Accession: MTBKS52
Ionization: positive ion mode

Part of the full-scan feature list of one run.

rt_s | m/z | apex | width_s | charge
1015 | 430.911 | 8.1e1 | 18 | -
1016 | 608.603 | 1.1e2 | 22 | -
1016 | 578.553 | 1.1e2 | 15 | -
1016 | 620.608 | 9.8e1 | 8 | -
1017 | 580.569 | 1.1e2 | 16 | 1
1017 | 158.960 | 8.5e1 | 4 | -
1018 | 650.642 | 7.7e1 | 16 | -
1018 | 634.612 | 9.3e1 | 5 | 1
1019 | 622.620 | 9.1e1 | 7 | -
1019 | 957.547 | 3.5e2 | 4 | 1
1020 | 697.643 | 8.3e1 | 4 | -
1021 | 228.197 | 9.5e1 | 4 | -
1021 | 266.169 | 8.0e1 | 3 | -
1021 | 338.302 | 2.6e3 | 2 | -
1021 | 675.665 | 1.2e3 | 3 | 1
1021 | 338.870 | 9.6e2 | 3 | -
1021 | 321.310 | 4.8e2 | 4 | 1
1021 | 339.138 | 3.8e2 | 2 | -
1021 | 340.029 | 3.2e2 | 3 | -
1021 | 338.773 | 3.1e2 | 3 | -
1021 | 250.174 | 3.0e2 | 4 | 1
1021 | 406.322 | 2.3e2 | 4 | -
1021 | 339.886 | 2.0e2 | 3 | -
1021 | 340.778 | 1.7e2 | 3 | -
1021 | 339.652 | 1.5e2 | 2 | -
1021 | 963.596 | 1.0e2 | 5 | -
1021 | 697.654 | 9.4e1 | 5 | -
1021 | 1896.152 | 7.9e1 | 5 | -
1022 | 613.481 | 1.1e2 | 6 | -
1022 | 339.782 | 1.1e2 | 3 | -
1022 | 975.543 | 1.1e2 | 6 | -
1022 | 339.511 | 9.8e1 | 4 | -
1022 | 1897.126 | 9.3e1 | 5 | -
1022 | 312.322 | 2.3e2 | 4 | 1
1023 | 954.603 | 4.6e2 | 7 | 1
1023 | 1163.518 | 7.6e1 | 6 | 1
1023 | 959.560 | 6.0e3 | 7 | 1
1023 | 1027.544 | 5.9e2 | 8 | 1
1023 | 915.438 | 8.4e1 | 8 | -
1023 | 1066.554 | 7.9e1 | 11 | 1
1024 | 933.507 | 5.1e2 | 8 | 1
1024 | 893.475 | 3.6e2 | 9 | 1
1024 | 975.533 | 1.1e2 | 6 | 1
1024 | 1095.532 | 1.0e2 | 9 | -
1024 | 624.629 | 9.3e1 | 12 | -
1024 | 853.445 | 3.0e2 | 9 | 1
1024 | 566.551 | 1.2e2 | 7 | -
1024 | 618.587 | 1.1e2 | 65 | 1
1024 | 564.545 | 1.0e2 | 6 | -
1025 | 568.571 | 9.9e1 | 62 | -
1025 | 602.552 | 7.9e1 | 9 | -
1025 | 595.585 | 7.7e1 | 20 | -
1025 | 550.531 | 9.4e1 | 12 | -
1026 | 592.575 | 1.3e2 | 13 | -
1026 | 630.580 | 8.5e1 | 6 | -
1026 | 548.506 | 8.1e1 | 20 | -
1026 | 608.601 | 1.5e2 | 42 | 1
1026 | 580.573 | 1.4e2 | 35 | -
1026 | 664.651 | 8.3e1 | 4 | 1
1026 | 524.509 | 7.9e1 | 8 | -
1027 | 604.566 | 1.1e2 | 18 | -
1027 | 604.572 | 1.2e2 | 15 | 1
1027 | 638.643 | 1.0e2 | 5 | -
1027 | 522.495 | 8.3e1 | 13 | -
1028 | 564.536 | 1.2e2 | 7 | -
1028 | 648.630 | 1.2e2 | 34 | 1
1028 | 632.602 | 1.1e2 | 50 | 1
1028 | 590.552 | 1.1e2 | 6 | -
1028 | 630.594 | 8.5e1 | 4 | -
1028 | 552.541 | 1.1e2 | 61 | -
1028 | 576.539 | 1.1e2 | 19 | -
1028 | 554.551 | 9.0e1 | 17 | -
1028 | 607.580 | 8.4e1 | 5 | -
1029 | 582.584 | 1.2e2 | 47 | -
1029 | 648.635 | 1.1e2 | 10 | -
1029 | 588.540 | 1.0e2 | 29 | -
1029 | 562.526 | 9.9e1 | 26 | -
1029 | 624.621 | 9.6e1 | 5 | -
1030 | 592.571 | 1.4e2 | 22 | -
1030 | 664.664 | 9.4e1 | 27 | -
1030 | 658.616 | 8.3e1 | 10 | -
1030 | 652.660 | 7.9e1 | 10 | -
1030 | 540.538 | 7.9e1 | 21 | -
1030 | 524.514 | 7.6e1 | 8 | -
1030 | 550.524 | 9.9e1 | 9 | -
1030 | 536.511 | 9.3e1 | 22 | -
1031 | 594.585 | 1.4e2 | 58 | -
1031 | 620.603 | 1.4e2 | 28 | -
1031 | 552.536 | 1.0e2 | 5 | -
1031 | 678.675 | 7.7e1 | 16 | -
1031 | 623.624 | 7.6e1 | 11 | -
1031 | 430.906 | 1.1e2 | 7 | -
1031 | 524.508 | 8.1e1 | 4 | -
1032 | 634.618 | 1.3e2 | 94 | -
1032 | 784.494 | 8.0e1 | 2 | -
1032 | 783.501 | 1.5e2 | 4 | -
1032 | 596.600 | 1.2e2 | 16 | -
1032 | 646.618 | 1.0e2 | 34 | -
1033 | 578.558 | 1.2e2 | 46 | -
1033 | 638.647 | 8.8e1 | 2 | -
1033 | 616.566 | 8.8e1 | 11 | -
1034 | 566.557 | 1.3e2 | 23 | -
1034 | 795.489 | 1.2e2 | 2 | -
1034 | 636.631 | 1.2e2 | 25 | -
1034 | 596.603 | 1.1e2 | 37 | -
1034 | 630.590 | 8.4e1 | 5 | -
1034 | 590.552 | 1.1e2 | 11 | -
1034 | 650.641 | 8.6e1 | 5 | -
1034 | 616.572 | 8.3e1 | 14 | -
1034 | 658.613 | 7.6e1 | 19 | -
1035 | 618.588 | 1.1e2 | 7 | -
1035 | 660.632 | 8.7e1 | 22 | -
1035 | 144.983 | 8.0e1 | 14 | -
1035 | 764.521 | 3.1e2 | 6 | 1
1035 | 662.646 | 9.9e1 | 41 | -
1035 | 610.615 | 9.8e1 | 22 | -
1036 | 708.503 | 4.1e2 | 6 | 1
1036 | 742.488 | 2.6e2 | 7 | 1
1036 | 538.526 | 1.1e2 | 62 | -
1036 | 607.583 | 8.1e1 | 8 | -
1036 | 685.426 | 1.3e3 | 6 | 1
1036 | 694.490 | 4.4e2 | 7 | 1
1036 | 663.448 | 2.8e2 | 6 | 1
1036 | 701.413 | 8.6e1 | 6 | 1
1037 | 763.507 | 4.3e2 | 6 | -
1037 | 750.512 | 1.9e2 | 6 | 1
1037 | 582.593 | 1.0e2 | 10 | -
1038 | 550.528 | 9.4e1 | 11 | -
1039 | 596.595 | 9.8e1 | 6 | -
1039 | 602.553 | 9.4e1 | 29 | -
1039 | 578.552 | 1.1e2 | 5 | -
1040 | 421.326 | 1.8e2 | 13 | 1
1041 | 538.524 | 8.5e1 | 3 | -
1041 | 430.911 | 1.2e2 | 17 | -
1041 | 590.560 | 1.0e2 | 13 | -
1041 | 562.524 | 9.8e1 | 30 | -
1041 | 540.539 | 8.1e1 | 10 | -
1042 | 604.572 | 1.2e2 | 31 | -
1043 | 644.601 | 8.2e1 | 43 | -
1043 | 158.963 | 1.1e2 | 21 | -
1043 | 652.649 | 8.3e1 | 7 | -
1044 | 574.524 | 7.9e1 | 24 | -
1044 | 618.587 | 1.2e2 | 27 | -
1044 | 610.618 | 1.0e2 | 12 | -
1044 | 630.583 | 8.0e1 | 15 | -
1044 | 362.926 | 7.6e1 | 7 | -
1045 | 606.588 | 1.5e2 | 64 | -
1045 | 636.633 | 1.1e2 | 25 | -
1045 | 265.958 | 7.9e1 | 8 | -
1045 | 226.949 | 2.0e2 | 21 | -
1045 | 564.542 | 1.2e2 | 12 | -
1045 | 650.656 | 8.4e1 | 6 | -
1045 | 524.507 | 8.1e1 | 23 | -
1046 | 550.525 | 1.1e2 | 17 | -
1047 | 536.504 | 7.6e1 | 5 | -
1047 | 904.511 | 1.1e2 | 5 | 1
1047 | 839.436 | 9.1e1 | 4 | -
1048 | 865.495 | 9.5e2 | 5 | -
1048 | 787.435 | 1.1e2 | 6 | -
1048 | 798.499 | 1.0e4 | 4 | -
1048 | 1572.035 | 3.5e3 | 3 | 1
1048 | 799.517 | 3.2e3 | 4 | 1
1048 | 792.551 | 2.8e3 | 4 | 1
1048 | 771.455 | 2.1e3 | 4 | 1
1048 | 691.394 | 1.2e3 | 4 | 1
1048 | 806.564 | 1.0e3 | 3 | 1
1048 | 613.476 | 5.6e2 | 3 | -
1048 | 813.484 | 4.2e2 | 5 | 1
1048 | 820.581 | 3.0e2 | 3 | -
1048 | 766.477 | 1.8e2 | 4 | -
1048 | 1640.013 | 1.7e2 | 3 | 1
1048 | 747.405 | 1.0e2 | 4 | -
1048 | 748.431 | 8.9e1 | 4 | -
1049 | 731.426 | 1.5e3 | 4 | 1
1049 | 843.512 | 2.6e2 | 3 | 1
1049 | 833.459 | 2.5e2 | 4 | -
1049 | 765.430 | 1.4e2 | 5 | -
1049 | 799.763 | 1.2e2 | 5 | -
1049 | 780.506 | 8.3e1 | 3 | -
1049 | 753.395 | 5.0e2 | 5 | 1
1049 | 725.400 | 1.6e2 | 5 | -
1049 | 805.460 | 1.6e2 | 5 | -
1049 | 726.444 | 1.3e2 | 4 | -
1049 | 707.389 | 1.3e2 | 3 | -
1049 | 801.083 | 1.1e2 | 5 | -
1049 | 933.479 | 1.0e2 | 6 | -
1050 | 867.498 | 1.5e2 | 4 | 1
1050 | 1001.474 | 1.3e2 | 5 | -
1050 | 592.578 | 1.2e2 | 3 | -
1050 | 566.556 | 1.1e2 | 21 | -
1051 | 624.624 | 1.0e2 | 8 | -
1051 | 648.640 | 9.9e1 | 5 | -
1051 | 538.526 | 9.6e1 | 9 | -
1051 | 660.628 | 8.9e1 | 4 | 1
1052 | 592.571 | 1.4e2 | 7 | -
1052 | 961.574 | 1.1e2 | 11 | 1
1052 | 522.494 | 7.6e1 | 5 | -
1052 | 536.508 | 8.7e1 | 14 | 1
1052 | 650.648 | 8.5e1 | 9 | -
1052 | 638.644 | 8.1e1 | 13 | -
1053 | 620.602 | 1.2e2 | 16 | 1
1053 | 662.645 | 1.0e2 | 3 | -
1053 | 564.538 | 1.0e2 | 12 | -
1053 | 646.611 | 9.7e1 | 4 | 1
1053 | 590.552 | 9.4e1 | 17 | -
1053 | 540.545 | 7.5e1 | 7 | -
1053 | 554.555 | 1.0e2 | 30 | -
1053 | 610.617 | 9.8e1 | 14 | -
1055 | 660.628 | 8.6e1 | 7 | -
1056 | 171.184 | 9.6e1 | 3 | -
1058 | 362.926 | 1.4e2 | 12 | -
1058 | 498.895 | 1.3e2 | 11 | 1
1058 | 550.520 | 8.1e1 | 5 | -
1058 | 624.634 | 8.0e1 | 6 | -
1058 | 430.910 | 2.7e2 | 11 | -
1058 | 634.870 | 1.5e2 | 11 | -
1058 | 770.840 | 1.5e2 | 9 | 1
1058 | 838.830 | 1.2e2 | 9 | -
1058 | 906.817 | 1.2e2 | 8 | -
1058 | 974.797 | 8.5e1 | 8 | -
1059 | 226.949 | 3.0e2 | 15 | -
1059 | 467.098 | 2.2e2 | 5 | 1
1059 | 566.886 | 1.7e2 | 8 | -
1059 | 702.853 | 1.4e2 | 9 | -
1059 | 158.963 | 1.4e2 | 17 | -
1059 | 265.960 | 7.6e1 | 12 | -
1059 | 620.608 | 1.1e2 | 5 | -
1059 | 664.663 | 8.2e1 | 13 | -
1059 | 630.588 | 7.8e1 | 18 | -
1059 | 607.592 | 7.5e1 | 10 | -
1060 | 648.638 | 1.0e2 | 13 | -
1060 | 630.580 | 8.2e1 | 9 | -
1061 | 650.646 | 9.7e1 | 8 | -
1061 | 588.540 | 7.6e1 | 15 | -
1062 | 592.568 | 1.2e2 | 5 | -
1062 | 636.640 | 1.0e2 | 13 | -
1063 | 624.623 | 9.5e1 | 10 | -
1063 | 616.575 | 8.2e1 | 10 | -
1063 | 550.525 | 9.4e1 | 11 | -
1063 | 607.584 | 9.0e1 | 6 | -
1063 | 579.551 | 7.6e1 | 10 | -
1064 | 632.598 | 1.1e2 | 16 | -
1064 | 646.617 | 1.0e2 | 15 | -
1064 | 593.570 | 8.1e1 | 24 | -
1064 | 674.643 | 7.9e1 | 13 | -
1064 | 591.555 | 7.7e1 | 8 | -
1065 | 580.567 | 1.2e2 | 23 | -
1065 | 644.597 | 7.7e1 | 9 | -
1066 | 592.574 | 1.2e2 | 5 | -
1066 | 564.542 | 1.1e2 | 12 | -
1066 | 590.559 | 9.7e1 | 10 | -
1066 | 554.560 | 9.6e1 | 7 | -
1066 | 540.544 | 8.6e1 | 6 | -
1067 | 595.589 | 7.6e1 | 3 | -
1068 | 146.979 | 1.7e2 | 8 | -
1068 | 103.955 | 9.1e1 | 9 | -
1068 | 548.507 | 7.7e1 | 4 | -
1068 | 144.980 | 3.0e2 | 15 | -
1068 | 486.816 | 2.6e2 | 3 | -
1069 | 184.981 | 4.9e2 | 2 | -
1069 | 143.957 | 4.6e2 | 3 | -
1069 | 453.780 | 3.6e2 | 2 | -
1069 | 100.507 | 3.3e2 | 2 | -
1069 | 125.984 | 3.0e2 | 3 | -
1069 | 111.519 | 1.9e2 | 2 | -
1069 | 113.013 | 1.4e2 | 3 | -
1069 | 451.789 | 1.2e2 | 2 | -
1069 | 100.011 | 8.6e1 | 2 | -
1069 | 111.014 | 7.4e2 | 3 | -
1069 | 112.012 | 4.9e2 | 2 | -
1069 | 149.951 | 3.9e2 | 2 | -
1069 | 115.964 | 1.4e2 | 3 | -
1070 | 182.965 | 3.0e2 | 3 | -
1070 | 223.987 | 1.5e2 | 4 | 1
1070 | 421.793 | 1.3e2 | 3 | -
1070 | 201.972 | 7.8e1 | 3 | -
1070 | 186.955 | 3.1e2 | 4 | -
1070 | 270.883 | 1.1e2 | 4 | -
1071 | 128.950 | 2.3e2 | 15 | -
1071 | 111.980 | 1.1e2 | 3 | -
1072 | 282.908 | 7.6e1 | 5 | -
1072 | 241.881 | 4.0e2 | 6 | 1
1073 | 158.957 | 4.4e2 | 4 | -
1073 | 172.958 | 1.5e2 | 3 | -
1074 | 199.975 | 1.9e2 | 3 | 1
1074 | 275.882 | 1.8e2 | 5 | -
1075 | 303.878 | 1.1e2 | 5 | -
1075 | 141.955 | 6.0e2 | 45 | -
1075 | 110.016 | 2.0e2 | 15 | -
1075 | 111.978 | 1.1e2 | 4 | -
1076 | 182.980 | 1.9e2 | 11 | -
1078 | 130.965 | 2.5e2 | 20 | 1
1078 | 234.943 | 1.7e2 | 8 | -
1079 | 111.973 | 9.7e1 | 11 | -
1079 | 154.988 | 1.6e2 | 16 | -
1079 | 193.918 | 1.3e2 | 4 | -
1081 | 334.870 | 7.5e1 | 6 | -
1082 | 113.959 | 6.0e2 | 29 | -
1082 | 258.885 | 1.1e2 | 12 | -
1089 | 246.861 | 1.0e2 | 17 | -
